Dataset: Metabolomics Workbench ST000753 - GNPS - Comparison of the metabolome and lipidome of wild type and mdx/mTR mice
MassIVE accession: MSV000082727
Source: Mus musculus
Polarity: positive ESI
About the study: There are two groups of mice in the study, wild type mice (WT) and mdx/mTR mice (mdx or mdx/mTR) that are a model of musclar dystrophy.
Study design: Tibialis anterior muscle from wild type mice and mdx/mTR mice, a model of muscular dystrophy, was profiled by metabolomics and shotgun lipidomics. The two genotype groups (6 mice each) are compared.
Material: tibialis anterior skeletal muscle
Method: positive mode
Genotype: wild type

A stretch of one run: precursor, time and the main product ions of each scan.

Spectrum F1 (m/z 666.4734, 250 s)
> 371.3157=999
> 666.4728=852
> 197.0804=425
> 649.4471=377
> 388.3442=304
> 259.1886=117
> 279.1578=116
> 129.0555=86
> 119.0864=76
> 237.1106=63
> 241.1851=59
> 147.0649=57
> 551.4952=56
> 631.4349=52
> 133.0635=46
> 625.3164=42
> 599.4044=41
> 649.4956=41
> 263.1259=40
> 649.3143=38
> 251.1329=37
> 606.2137=36
> 413.2590=36
> 189.1645=32
> 453.3612=32

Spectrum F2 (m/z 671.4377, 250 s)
> 393.2959=999
> 301.1408=111
> 627.5118=77

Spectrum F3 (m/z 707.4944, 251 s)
> 707.4880=999
> 429.2408=343
> 317.1121=99
> 219.1732=69
> 690.4512=41
> 59.0618=33
> 705.2142=33
> 88.1134=30
> 690.4849=16
> 647.2902=15
> 184.0716=14
> 647.3442=13
> 689.4835=13
> 647.2526=13
> 647.3803=13
> 413.2817=12
> 647.4021=11

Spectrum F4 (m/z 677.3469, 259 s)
> 677.3422=999
> 579.5206=50
> 59.0638=48
> 617.1695=39
> 617.2230=31
> 617.1912=18
> 347.2478=15
> 536.4392=14
> 285.1631=14
> 463.3708=13
> 399.2054=12
> 101.1039=11
> 285.1495=10
> 617.1459=10
> 617.1798=10
> 128.9551=9

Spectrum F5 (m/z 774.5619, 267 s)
> 774.5560=999
> 756.5468=487
> 184.0720=141

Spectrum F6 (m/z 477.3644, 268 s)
> 417.1585=999
> 335.1776=463
> 59.0626=402
> 361.0973=303
> 279.1134=217
> 436.3108=178
> 271.2035=129
> 223.0527=129
> 305.0353=119
> 215.1429=87
> 376.2882=70
> 460.2877=60
> 213.1633=35
> 243.1762=34
> 442.3228=31

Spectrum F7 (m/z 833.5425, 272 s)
> 833.5417=999
> 219.1736=541
> 524.2748=372
> 468.2100=123
> 217.1578=96
> 631.3247=90
> 630.3163=71
> 742.4418=68
> 686.3793=64
> 306.1085=47
> 592.2645=42
> 759.4680=42
> 687.3845=41
> 575.2617=36
> 346.1754=34
> 770.5093=32
> 798.5032=31
> 519.1978=31
> 648.3264=30
> 163.1111=30
> 743.4492=29
> 704.3901=23
> 220.0965=23
> 564.3425=22
> 562.3278=20
> 552.3418=20

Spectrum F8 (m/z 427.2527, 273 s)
> 427.2530=999
> 179.0020=135
> 247.0656=122
> 410.3972=81
> 164.9846=73
> 383.1924=30
> 194.9972=30
> 88.1208=26
> 164.9939=24
> 409.3523=19
> 409.3745=19
> 363.3195=17
> 192.9807=17
> 263.0714=15
> 119.0844=13
> 194.9863=13
> 180.9686=12
> 392.3418=12
> 57.0720=9
> 180.9924=8
> 149.0210=7
> 88.1100=7
> 59.0592=6

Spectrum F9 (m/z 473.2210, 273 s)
> 417.1591=999
> 473.2210=487
> 361.0966=118
> 147.0200=114
> 305.0327=59
> 165.0308=49
> 229.0020=46
> 210.9910=38
> 147.1168=37

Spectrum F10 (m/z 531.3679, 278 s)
> 531.3688=999
> 496.3973=92
> 514.4417=68
> 59.0625=67
> 496.4332=17
> 119.0822=16
> 119.0898=12

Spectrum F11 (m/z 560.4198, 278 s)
> 560.4178=999
> 88.1121=172
> 383.3084=65
> 525.3965=46
> 543.3967=23
> 287.1444=22

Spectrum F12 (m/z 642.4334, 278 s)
> 625.3226=999
> 625.4135=276
> 642.4363=233
> 505.3570=130
> 385.2930=114
> 513.2001=96
> 512.1951=78
> 569.2557=76
> 487.3401=60
> 568.2506=50
> 239.2383=48
> 119.0860=45

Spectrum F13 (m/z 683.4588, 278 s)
> 623.3161=999
> 622.3145=187
> 567.2522=159
> 511.1873=127
> 510.1852=92
> 683.4595=59
> 566.2476=56
> 621.3128=44

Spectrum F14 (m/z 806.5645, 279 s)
> 806.5637=999
> 788.5320=314
> 647.5042=146
> 184.0720=93
> 621.4811=72
> 665.5186=59
> 665.4938=28
> 621.3021=15
> 509.1797=10

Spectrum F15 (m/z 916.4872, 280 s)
> 621.3099=999
> 638.3319=399
> 565.2444=116
> 647.5070=72
> 509.1823=64
> 916.4938=56

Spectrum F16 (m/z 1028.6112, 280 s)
> 621.3083=999
> 638.3357=458
> 1028.6049=195
> 565.2448=66
> 509.1904=40

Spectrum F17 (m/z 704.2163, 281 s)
> 704.2181=999
> 644.2949=714
> 357.0657=222
> 447.1194=213
> 431.0871=183
> 373.0948=164
> 355.0688=151
> 371.1044=148
> 356.0678=121
> 341.0209=119
> 343.0157=114
> 643.3004=105
> 372.0970=84
> 669.1573=78
> 281.0521=77
> 223.0607=76
> 445.1113=72
> 283.0450=68
> 429.0920=68
> 521.1262=64
> 373.1145=61
> 430.0877=61
> 645.2964=59
> 224.0605=58
> 669.1863=57
> 225.0611=52
> 266.9992=51
> 445.1244=43

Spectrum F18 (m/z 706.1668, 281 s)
> 86.0721=999
> 447.1170=788
> 646.3094=785
> 671.1812=772
> 432.0877=598
> 433.0827=532
> 645.3075=487
> 373.1042=453
> 359.0564=323
> 621.2937=319
> 299.0898=295
> 358.0643=242
> 357.0629=241
> 355.0920=241
> 375.0957=227
> 374.1030=165
> 372.1058=164
> 357.0880=161
> 343.0091=158
> 283.0433=143
> 449.1251=135
> 448.1258=135
> 226.0657=128
> 373.0913=123
> 342.9941=118
> 445.1236=90
> 431.0943=88
> 184.0770=87

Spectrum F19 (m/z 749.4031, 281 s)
> 749.4080=999
> 129.1022=595
> 643.2955=202
> 87.0567=122
> 184.0707=76
> 708.2533=43
> 643.3333=39
> 479.3315=34
> 708.2302=32
> 621.2987=20
> 621.3104=20

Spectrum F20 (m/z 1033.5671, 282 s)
> 1033.5741=999
> 643.2934=761
> 413.2672=378

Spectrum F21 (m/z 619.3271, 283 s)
> 565.2395=999
> 584.3848=762
> 509.1809=711
> 335.1743=385
> 147.1232=255

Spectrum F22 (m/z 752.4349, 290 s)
> 752.4446=999
> 132.1380=483
> 184.0728=227
> 611.4958=37

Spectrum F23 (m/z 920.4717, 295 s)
> 920.4824=999
> 505.2027=315
> 833.4446=145
> 860.4972=30
> 503.1834=15
> 822.4879=12
> 833.4898=12
> 903.5605=10

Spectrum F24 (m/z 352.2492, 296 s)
> 74.0975=999
> 352.2502=678
> 279.0865=85
> 335.3060=60
> 270.2829=59

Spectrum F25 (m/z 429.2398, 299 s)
> 429.2391=999
> 165.0884=67
> 411.3821=36
> 383.3303=28
> 59.0625=26
> 412.3417=15
> 394.3739=14
> 412.3911=14
> 369.3015=14
> 262.9739=12
> 109.1055=11
> 411.3649=7
> 362.3569=7
> 88.1086=7
> 85.0266=7

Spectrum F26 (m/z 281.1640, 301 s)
> 151.0276=999
> 150.0264=952
> 149.0231=577
> 281.1663=305
> 207.0907=243
> 206.0881=66
> 205.0836=45
> 121.0271=42

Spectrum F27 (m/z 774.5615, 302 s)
> 774.5538=999
> 184.0724=100
> 715.4334=28
> 591.4387=28
> 756.5849=8
> 715.5040=8
> 756.5322=7

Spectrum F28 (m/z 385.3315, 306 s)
> 368.3577=999
> 129.0566=837
> 111.0425=821
> 143.0688=817
> 59.0652=713
> 303.1497=647
> 368.3928=380
> 367.3151=285
> 289.9371=253
> 101.0577=249
> 115.0788=213
> 353.2973=186
> 353.3126=186
> 79.0557=132
> 71.0840=125
> 177.1256=66
> 101.0698=50
> 95.0907=48
> 83.0492=45

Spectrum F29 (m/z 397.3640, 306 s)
> 352.3555=999
> 380.3670=538
> 379.3839=358
> 347.3350=343
> 338.3452=339
> 59.0624=230
> 221.1817=137
> 173.0478=121
> 71.0840=116
> 155.0347=86
> 149.0188=84
> 119.0206=50
> 67.0586=38

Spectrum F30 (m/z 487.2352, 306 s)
> 417.1590=999
> 487.2410=678
> 361.1017=96
> 165.0278=87
> 147.0188=79
> 305.0265=69
> 452.4073=46
> 147.1183=45
> 417.1931=42
> 427.3742=39
> 97.0753=31

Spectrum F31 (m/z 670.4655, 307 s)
> 653.4479=999
> 670.4725=893
> 519.3657=543
> 385.2933=314
> 501.3602=223
> 119.0845=154
> 533.3472=107
> 239.2363=93
> 653.3817=60
> 635.4930=37
> 481.4038=35
> 135.0784=31

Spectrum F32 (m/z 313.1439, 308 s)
> 149.0238=999
> 91.0553=785
> 313.1414=501
> 205.0830=282
> 281.2408=81
> 296.2314=44
> 170.1126=42
> 205.1054=37
> 59.0615=32

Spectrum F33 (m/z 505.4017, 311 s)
> 505.4076=999
> 482.3472=96
> 59.0615=72
> 387.2955=37
> 391.2344=25
> 487.4739=14

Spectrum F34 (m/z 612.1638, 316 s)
> 355.0701=999
> 281.0510=954
> 612.1640=899
> 297.0814=609
> 595.1377=296
> 223.0638=252
> 207.0327=131
> 266.9946=99
> 373.0786=58
> 371.1015=57
> 299.0559=52
> 265.0178=49

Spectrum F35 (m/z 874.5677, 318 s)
> 815.4580=999
> 691.4680=964
> 649.5151=61

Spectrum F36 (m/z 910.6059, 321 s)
> 852.5532=999
> 725.5475=139
> 184.0723=64
> 850.5391=38

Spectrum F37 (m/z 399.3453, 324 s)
> 399.3400=999
> 143.0713=234
> 381.3059=172
> 340.3640=162
> 367.3150=112
> 101.0580=103
> 175.0169=87
> 382.2737=86
> 381.3415=86
> 59.0636=84
> 367.3305=84
> 364.3717=84
> 317.1203=78
> 101.0914=74
> 256.9670=70
> 111.0456=62
> 115.0721=62
> 173.0927=58
> 299.1584=51
> 129.0612=50
> 111.0794=46
> 129.0518=42
> 83.0497=40
> 95.0882=29
> 349.2689=27
> 83.0912=13

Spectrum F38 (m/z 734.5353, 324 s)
> 734.5377=999
> 717.5087=367
> 197.0788=329
> 699.5040=57
> 184.0732=45
> 237.1123=42
> 699.4789=41
> 593.4465=35
> 685.4776=34
> 609.2712=29
> 521.4457=23
> 593.4935=22
> 149.1304=22
> 521.4221=22
> 217.1151=21
> 399.3198=19
> 275.1483=19
> 671.5208=19
> 163.1468=18
> 233.1194=17
> 521.3740=16
> 235.1361=15
> 345.2107=14
> 303.2369=14
> 291.1543=14
> 533.4335=14
> 329.2458=13
> 231.1045=13

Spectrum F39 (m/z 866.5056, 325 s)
> 779.5417=999
> 806.5680=833
> 807.4341=533
> 184.0727=430
> 848.5709=221
> 778.5305=155
> 683.4505=92
> 568.3425=85
> 830.5575=63
> 650.5262=46
> 832.5810=44
> 790.5424=43
> 808.5851=43
> 807.4881=34
> 800.5092=31

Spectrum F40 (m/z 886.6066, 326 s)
> 828.5519=999
> 886.5950=365
> 701.5416=147
> 184.0718=73

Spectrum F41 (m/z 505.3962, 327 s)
> 59.0632=999
> 470.3868=298
> 89.0592=97
> 118.0370=37

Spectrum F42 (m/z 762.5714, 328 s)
> 704.5213=999
> 762.5601=520
> 184.0719=149
> 621.4815=103

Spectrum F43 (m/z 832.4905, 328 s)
> 832.4808=999
> 647.5010=591
> 184.0727=308
> 649.5203=252
> 607.5071=204
> 691.4608=152
> 637.5309=84
> 185.0794=81
> 789.4432=77
> 789.4124=73
> 385.2686=68
> 691.5018=66
> 748.5341=65
> 186.0766=57
> 748.5116=45
> 625.5247=44
> 691.4363=41
> 279.2745=35
> 364.2585=34
> 649.5511=33
> 813.4841=32
> 592.2981=30
> 704.5220=29
> 669.4990=29
> 86.0603=27

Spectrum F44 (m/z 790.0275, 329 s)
> 778.5357=999
> 779.5416=982
> 184.0717=323
> 790.0240=285
> 741.4435=212
> 617.4537=145
> 648.4995=133
> 601.5171=100
> 742.4575=91
> 618.4603=86
> 742.4263=37
> 551.3445=32
> 647.5009=32

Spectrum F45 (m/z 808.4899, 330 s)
> 623.5013=999
> 667.4653=377
> 790.5387=356
> 649.5129=236
> 765.4451=205
> 184.0729=141
> 800.5338=58
> 804.5569=51
> 645.4865=44
> 185.0766=38
> 186.0758=34
> 726.5081=32
> 778.5355=30

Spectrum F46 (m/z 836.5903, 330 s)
> 778.5353=999
> 836.5834=230
> 184.0728=102
> 651.5285=69
> 695.5010=40

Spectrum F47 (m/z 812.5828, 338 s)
> 671.5036=999
> 754.5374=727
> 184.0729=117
> 627.5311=57
> 804.5529=42

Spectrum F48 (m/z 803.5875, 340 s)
> 219.1736=999
> 220.1770=799
> 786.5316=350
> 221.1796=198
> 744.4648=90
> 620.4687=64
> 730.4758=44
> 780.5408=43
> 184.0732=37

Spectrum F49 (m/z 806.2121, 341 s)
> 184.0728=999
> 185.0757=265
> 186.0770=83
> 124.9997=38
> 803.9861=38

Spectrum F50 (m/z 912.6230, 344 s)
> 854.5699=999
> 652.5365=397
> 184.0723=79
> 651.5366=60
> 727.5620=37

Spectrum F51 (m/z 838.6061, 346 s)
> 697.5146=999
> 653.5406=593
> 780.5541=507
> 652.5347=119
> 651.5348=69
> 696.5069=63
> 184.0725=58
> 695.5032=31
